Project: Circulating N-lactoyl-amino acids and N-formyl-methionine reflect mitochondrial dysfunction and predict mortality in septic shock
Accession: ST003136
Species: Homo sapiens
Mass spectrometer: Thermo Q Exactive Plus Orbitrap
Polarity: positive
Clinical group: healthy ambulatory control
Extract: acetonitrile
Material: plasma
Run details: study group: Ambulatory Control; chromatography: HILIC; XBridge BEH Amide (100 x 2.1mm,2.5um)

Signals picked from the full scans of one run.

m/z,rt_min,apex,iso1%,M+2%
97.076,8.14,1.1e5,-,-
73.063,8.14,9.5e4,-,-
327.009,8.14,8.1e4,-,-
485.144,8.14,7.9e4,-,-
477.150,8.14,6.5e4,-,-
132.077,8.14,5.5e4,-,-
247.043,8.14,4.6e4,-,-
147.173,8.14,4.5e4,-,-
361.122,8.14,4.3e4,-,-
123.594,8.14,3.8e4,-,-
169.062,8.14,3.3e4,-,-
403.144,8.14,3.3e4,-,-
185.092,8.14,2.9e4,-,-
102.091,8.16,6.6e5,-,-
177.123,8.16,6.0e5,7,-
359.164,8.16,3.2e5,-,-
207.051,8.16,3.1e5,-,-
289.054,8.16,1.8e5,-,-
183.110,8.16,1.5e5,-,-
74.024,8.16,1.3e5,-,-
337.182,8.16,1.0e5,-,-
375.138,8.16,9.1e4,-,-
279.203,8.16,7.7e4,-,-
175.275,8.16,6.7e4,-,-
638.220,8.16,6.6e4,-,-
463.161,8.16,5.5e4,-,-
321.224,8.16,5.3e4,-,-
154.061,8.16,5.2e4,-,-
159.611,8.16,4.8e4,-,-
315.200,8.16,4.6e4,-,-
142.061,8.16,4.0e4,-,-
323.166,8.16,3.7e4,-,-
175.136,8.18,1.1e5,-,-
293.218,8.18,1.0e5,-,-
439.203,8.18,7.9e4,-,-
112.076,8.18,7.7e4,-,-
505.150,8.18,5.0e4,-,-
131.083,8.18,4.7e4,-,-
507.126,8.18,4.4e4,-,-
457.141,8.18,3.5e4,-,-
92.037,8.18,3.0e4,-,-
99.092,8.20,4.0e5,-,-
98.096,8.20,1.8e5,-,-
175.100,8.20,9.9e4,-,-
145.108,8.20,9.8e4,-,-
117.102,8.20,9.3e4,-,-
113.107,8.20,8.2e4,-,-
85.065,8.20,7.8e4,-,-
162.125,8.20,7.6e4,-,-
479.123,8.20,6.0e4,-,-
190.157,8.20,5.9e4,-,-
205.092,8.20,5.9e4,-,-
142.086,8.20,5.0e4,-,-
239.106,8.20,4.9e4,-,-
82.065,8.20,4.8e4,-,-
125.082,8.20,3.2e4,-,-
144.138,8.20,3.1e4,-,-
660.202,8.20,3.1e4,-,-
128.071,8.22,3.4e5,-,-
147.119,8.22,2.0e5,-,-
175.097,8.22,1.1e5,-,-
101.107,8.22,1.0e5,-,-
130.091,8.22,9.2e4,-,-
147.121,8.22,8.5e4,-,-
98.071,8.22,8.1e4,-,-
527.251,8.22,8.0e4,-,-
116.075,8.22,6.8e4,-,-
73.063,8.22,6.4e4,-,-
161.123,8.22,6.0e4,-,-
527.131,8.22,5.2e4,-,-
103.095,8.22,4.7e4,-,-
360.167,8.22,4.7e4,-,-
499.132,8.22,4.4e4,-,-
142.123,8.22,3.5e4,-,-
333.051,8.22,3.0e4,-,-
129.102,8.24,5.3e5,8,-
185.069,8.24,3.0e5,-,-
311.035,8.24,1.3e5,-,-
98.060,8.24,8.9e4,-,-
273.080,8.24,8.8e4,-,-
345.148,8.24,8.1e4,-,-
558.060,8.24,5.1e4,-,-
139.050,8.24,3.5e4,-,-
172.133,8.24,3.4e4,-,-
179.128,8.26,1.9e5,24,-
357.249,8.26,1.9e5,16,-
147.107,8.26,1.6e5,-,-
175.043,8.26,1.4e5,-,-
492.115,8.26,1.4e5,-,-
260.197,8.26,1.1e5,-,-
171.053,8.26,6.3e4,-,-
130.082,8.26,6.3e4,-,-
367.031,8.26,4.7e4,-,-
132.077,8.26,4.7e4,-,-
87.046,8.26,4.3e4,-,-
178.123,8.26,3.4e4,-,-
144.102,8.29,1.1e5,-,-
255.145,8.29,4.7e4,-,-
147.123,8.29,3.8e4,-,-
275.038,8.29,3.6e4,-,-
231.069,8.31,1.1e5,-,-
175.153,8.31,6.3e4,-,-
515.101,8.31,4.1e4,-,-
134.094,8.33,6.0e4,-,-
176.389,8.33,4.5e4,-,-
297.041,8.35,4.1e4,-,-
102.091,8.37,5.3e5,-,-
514.097,8.39,1.6e5,-,-
146.980,8.39,1.1e5,-,-
116.090,8.39,1.1e5,-,-
536.078,8.39,9.5e4,26,-
133.102,8.39,5.6e4,-,-
132.077,8.39,4.7e4,-,-
493.118,8.39,4.4e4,-,-
134.101,8.41,4.3e5,11,-
114.066,8.41,2.9e5,-,-
133.092,8.41,5.3e4,-,-
116.066,8.41,4.9e4,-,-
185.129,8.41,4.1e4,-,-
369.250,8.41,3.1e4,-,-
478.099,8.41,3.1e4,-,-
175.113,8.43,3.0e5,-,-
133.093,8.43,4.4e4,-,-
132.077,8.45,4.2e4,-,-
128.954,8.47,6.6e5,-,-
186.912,8.49,5.5e4,-,-
381.026,8.49,3.0e4,-,-
163.108,8.54,3.1e4,-,-
87.046,8.56,3.6e4,-,-
130.123,8.58,3.9e4,-,-
176.142,8.58,3.8e4,-,-
175.138,8.58,3.8e4,-,-
184.920,8.58,3.4e4,-,-
175.113,8.62,1.2e5,-,-
175.152,8.64,4.0e4,-,-
128.954,8.66,7.3e5,-,-
144.928,8.66,2.9e5,-,-
160.902,8.68,4.9e4,-,-
169.058,8.68,3.1e4,-,-
128.954,8.73,6.6e5,-,-
298.188,8.81,1.2e5,14,-
128.954,8.85,6.3e5,-,-
175.113,8.87,8.8e4,-,-
87.046,8.89,3.7e4,-,-
318.060,8.89,3.5e4,-,-
114.092,8.98,5.1e5,-,-
87.046,8.98,3.6e4,-,-
159.149,9.00,1.2e5,-,-
344.014,9.04,2.5e5,12,-
368.994,9.04,1.2e5,18,-
734.976,9.04,8.7e4,34,-
315.105,9.04,3.8e4,-,-
383.965,9.06,1.8e5,13,-
405.947,9.06,1.5e5,-,-
712.994,9.06,1.1e5,31,-
315.099,9.06,1.1e5,-,-
363.036,9.06,1.0e5,-,-
324.002,9.06,9.8e4,-,-
148.061,9.06,9.1e4,-,-
708.038,9.06,6.9e4,-,-
390.976,9.06,6.1e4,-,-
509.933,9.06,6.0e4,-,-
467.951,9.06,5.3e4,-,-
691.011,9.06,5.1e4,36,-
387.978,9.06,3.4e4,-,-
660.082,9.06,3.1e4,-,-
393.057,9.08,3.9e4,-,-
189.087,9.13,2.0e5,10,-
315.095,9.13,9.1e4,-,-
756.957,9.13,5.2e4,-,-
236.096,9.17,6.9e4,-,-
206.152,9.17,3.0e4,-,-
214.032,9.21,1.5e5,-,-
445.969,9.21,5.5e4,-,-
381.986,9.21,3.2e4,-,-
205.082,9.21,3.0e4,-,-
198.037,9.21,3.0e4,-,-
367.991,9.23,1.1e6,-,-
147.077,9.23,8.2e5,-,-
235.093,9.23,7.5e5,-,-
128.954,9.23,5.7e5,-,-
389.973,9.23,4.8e5,-,-
331.054,9.23,4.8e5,12,8
104.071,9.23,4.2e5,5,-
465.969,9.23,1.8e5,15,-
302.020,9.23,1.5e5,-,-
443.986,9.23,1.5e5,15,-
487.951,9.23,1.5e5,-,-
365.996,9.23,7.6e4,-,-
471.977,9.23,7.2e4,-,-
178.090,9.23,4.4e4,-,-
423.987,9.23,4.3e4,-,-
503.925,9.23,3.7e4,-,-
87.046,9.23,3.6e4,-,-
543.946,9.23,3.2e4,-,-
638.100,9.25,3.1e4,-,-
124.039,9.38,4.5e4,-,-
565.927,9.38,3.6e4,-,-
175.127,9.38,2.9e4,-,-
154.061,9.40,4.7e4,-,-
